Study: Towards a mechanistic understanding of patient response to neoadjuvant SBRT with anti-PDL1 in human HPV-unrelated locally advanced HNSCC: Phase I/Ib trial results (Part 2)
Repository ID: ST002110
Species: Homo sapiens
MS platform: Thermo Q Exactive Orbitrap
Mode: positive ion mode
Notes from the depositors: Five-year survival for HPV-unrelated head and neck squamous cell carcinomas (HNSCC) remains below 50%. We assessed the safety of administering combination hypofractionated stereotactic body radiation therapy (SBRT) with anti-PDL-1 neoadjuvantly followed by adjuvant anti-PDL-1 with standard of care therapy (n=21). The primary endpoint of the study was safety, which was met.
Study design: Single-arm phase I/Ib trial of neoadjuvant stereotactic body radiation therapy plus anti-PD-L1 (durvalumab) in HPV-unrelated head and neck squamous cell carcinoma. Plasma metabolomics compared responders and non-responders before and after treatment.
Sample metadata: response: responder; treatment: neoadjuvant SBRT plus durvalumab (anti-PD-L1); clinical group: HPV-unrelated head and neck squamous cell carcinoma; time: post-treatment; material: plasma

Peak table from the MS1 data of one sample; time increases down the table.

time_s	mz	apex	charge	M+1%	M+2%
214	150.066	4.2e3	-	-	-
214	75.055	3.7e3	-	-	-
214	131.082	3.5e3	-	-	-
214	299.110	2.7e3	-	-	-
214	125.084	2.7e3	-	-	-
214	107.070	2.2e3	-	-	-
214	133.063	2.2e3	-	-	-
214	184.112	2.2e3	-	-	-
214	229.199	1.7e3	-	-	-
214	118.086	4.4e4	-	-	-
214	120.055	1.0e4	-	-	-
214	134.071	5.1e3	-	-	-
214	111.522	4.7e3	-	-	-
214	200.093	4.4e3	-	-	-
214	175.098	4.4e3	-	-	-
214	137.107	2.4e3	-	-	-
214	226.159	2.1e3	-	-	-
215	136.087	1.6e4	-	-	-
215	108.056	8.6e3	-	-	-
215	117.066	8.3e3	-	-	-
215	165.077	6.2e3	-	-	-
215	218.103	5.8e3	-	-	-
215	111.055	3.2e3	-	-	-
215	86.060	2.9e3	-	-	-
215	193.108	2.6e3	-	-	-
215	112.519	2.1e3	-	-	-
215	121.039	2.0e3	-	-	-
215	163.098	3.3e4	1	7	-
215	172.956	3.0e3	-	-	-
215	133.033	2.6e3	-	-	-
215	112.020	1.9e3	-	-	-
216	135.084	4.0e3	-	-	-
216	213.983	3.9e3	-	-	-
216	214.253	3.2e3	-	-	-
216	214.180	2.8e3	-	-	-
216	394.352	2.2e3	-	-	-
216	139.050	2.2e3	-	-	-
216	99.055	6.9e4	-	-	-
216	98.071	2.8e4	-	-	-
216	122.071	2.3e4	-	-	-
216	138.066	2.0e4	-	-	-
216	84.044	1.5e4	-	-	-
216	124.050	1.3e4	-	-	-
216	85.076	7.4e3	-	-	-
216	148.087	7.4e3	-	-	-
216	137.082	6.8e3	-	-	-
216	135.079	6.0e3	-	-	-
216	121.063	4.9e3	-	-	-
216	118.050	4.7e3	-	-	-
216	87.055	4.2e3	-	-	-
216	123.055	3.9e3	-	-	-
216	133.530	3.5e3	-	-	-
216	202.108	3.5e3	-	-	-
216	885.608	3.5e3	-	-	-
216	112.087	3.4e3	-	-	-
216	155.118	3.3e3	-	-	-
216	102.055	2.8e3	-	-	-
216	141.066	2.8e3	-	-	-
216	129.066	2.4e3	-	-	-
216	228.232	2.1e3	-	-	-
216	70.065	1.9e3	-	-	-
216	164.082	1.8e3	-	-	-
216	79.021	1.4e3	-	-	-
217	161.082	1.1e4	-	-	-
217	160.074	4.7e3	-	-	-
217	173.082	1.5e3	-	-	-
217	288.634	1.2e3	-	-	-
218	82.945	7.2e4	-	-	-
218	125.090	2.2e4	-	-	-
218	104.107	2.0e4	-	-	-
218	215.983	1.9e4	-	-	-
218	862.624	9.9e3	1	57	-
218	884.606	8.2e3	-	-	-
218	174.957	7.7e3	-	-	-
218	617.475	7.1e3	1	62	-
218	176.952	3.9e3	-	-	-
218	595.493	3.2e3	-	-	-
218	540.160	3.1e3	-	-	-
218	705.588	2.7e3	-	-	-
218	812.671	2.5e3	-	-	-
218	103.095	2.4e3	-	-	-
218	112.021	2.2e3	-	-	-
218	438.378	2.2e3	-	-	-
218	375.214	2.0e3	-	-	-
218	130.522	1.7e3	-	-	-
218	115.123	1.3e3	-	-	-
218	536.165	4.9e4	1	47	31
218	610.183	4.8e4	1	59	36
218	557.094	2.0e4	1	51	36
218	217.979	8.1e3	-	-	-
218	143.981	3.9e3	-	-	-
218	759.636	3.6e3	-	-	-
218	219.976	3.5e3	-	-	-
218	224.988	2.6e3	-	-	-
218	730.537	2.3e3	-	-	-
218	91.504	2.1e3	-	-	-
218	212.201	2.1e3	-	-	-
218	98.961	1.9e3	-	-	-
219	152.047	3.7e3	-	-	-
219	187.126	2.7e3	-	-	-
219	224.011	1.8e3	-	-	-
219	135.117	1.5e3	-	-	-
219	180.138	1.4e3	-	-	-
219	120.025	3.2e3	-	-	-
219	252.174	2.6e3	-	-	-
219	783.067	1.3e3	-	-	-
220	81.045	9.6e4	-	-	-
220	99.055	3.1e4	-	-	-
220	100.063	2.2e4	-	-	-
220	85.040	2.0e4	-	-	-
220	98.071	1.4e4	-	-	-
220	71.060	9.9e3	-	-	-
220	149.082	7.9e3	-	-	-
220	188.978	1.8e3	-	-	-
220	178.949	1.8e3	-	-	-
220	138.995	1.7e3	-	-	-
220	111.522	4.8e3	-	-	-
220	184.133	2.5e3	-	-	-
220	132.102	2.2e3	-	-	-
220	215.125	2.1e3	-	-	-
220	193.108	2.0e3	-	-	-
220	254.190	1.9e3	-	-	-
220	226.035	1.8e3	-	-	-
221	841.528	3.2e3	-	-	-
221	602.277	2.8e3	-	-	-
221	221.899	2.2e3	-	-	-
221	124.087	3.1e5	-	-	-
221	89.068	1.9e5	1	4	-
221	121.974	1.1e5	-	-	-
221	140.903	3.1e4	-	-	-
221	198.862	2.2e4	-	-	-
221	179.933	2.0e4	-	-	-
221	281.164	1.5e4	-	-	-
221	181.930	1.3e4	-	-	-
221	163.001	1.1e4	-	-	-
221	139.915	9.0e3	-	-	-
221	604.311	8.5e3	1	33	41
221	106.001	6.9e3	-	-	-
221	130.095	5.8e3	-	-	-
221	123.092	5.1e3	-	-	-
221	214.253	2.9e3	-	-	-
221	132.055	2.8e3	-	-	-
221	258.980	2.1e3	-	-	-
221	179.063	1.9e3	-	-	-
222	254.823	7.4e3	-	-	-
222	233.110	5.7e3	-	-	-
222	886.509	4.4e3	-	-	-
222	601.283	3.2e3	-	-	-
222	268.263	3.0e3	-	-	-
222	282.279	2.5e3	-	-	-
222	658.239	2.3e3	-	-	-
222	98.096	2.0e3	-	-	-
222	601.485	1.9e3	-	-	-
222	274.273	1.6e3	-	-	-
223	82.945	1.3e5	-	-	-
223	585.270	8.0e4	1	35	7
223	629.234	2.2e4	1	31	-
223	584.262	1.5e4	-	-	-
223	607.252	9.6e3	-	-	-
223	256.820	9.3e3	-	-	-
223	163.001	8.7e3	-	-	-
223	299.138	6.9e3	-	-	-
223	868.544	4.0e3	-	-	-
223	222.863	3.3e3	-	-	-
223	443.334	1.9e3	-	-	-
223	138.906	4.2e4	-	-	-
223	196.865	2.1e4	-	-	-
223	200.859	6.7e3	-	-	-
223	258.817	5.2e3	-	-	-
223	314.779	5.1e3	-	-	-
223	280.821	4.2e3	-	-	-
223	164.998	3.7e3	-	-	-
223	283.839	3.5e3	-	-	-
223	130.098	3.5e3	-	-	-
223	219.873	3.2e3	-	-	-
223	747.512	2.7e3	-	-	-
223	250.857	2.6e3	-	-	-
223	115.123	2.1e3	-	-	-
224	200.949	2.9e3	-	-	-
224	74.096	3.2e5	1	3	-
224	158.964	2.0e5	-	-	-
224	88.112	1.5e5	1	6	-
224	82.945	1.2e5	-	-	-
224	145.979	1.2e5	-	-	-
224	247.166	7.9e4	1	12	-
224	107.967	7.5e4	-	-	-
224	218.919	5.2e4	-	-	-
224	147.977	4.7e4	-	-	-
224	96.922	4.6e4	-	-	-
224	148.935	4.6e4	-	-	-
224	86.096	3.7e4	-	-	-
224	206.894	3.6e4	-	-	-
224	123.971	3.3e4	-	-	-
224	171.185	3.1e4	-	-	-
224	184.889	3.1e4	-	-	-
224	121.966	3.1e4	-	-	-
224	208.891	2.6e4	-	-	-
224	231.928	2.4e4	-	-	-
224	190.902	1.9e4	-	-	-
224	306.819	1.9e4	-	-	-
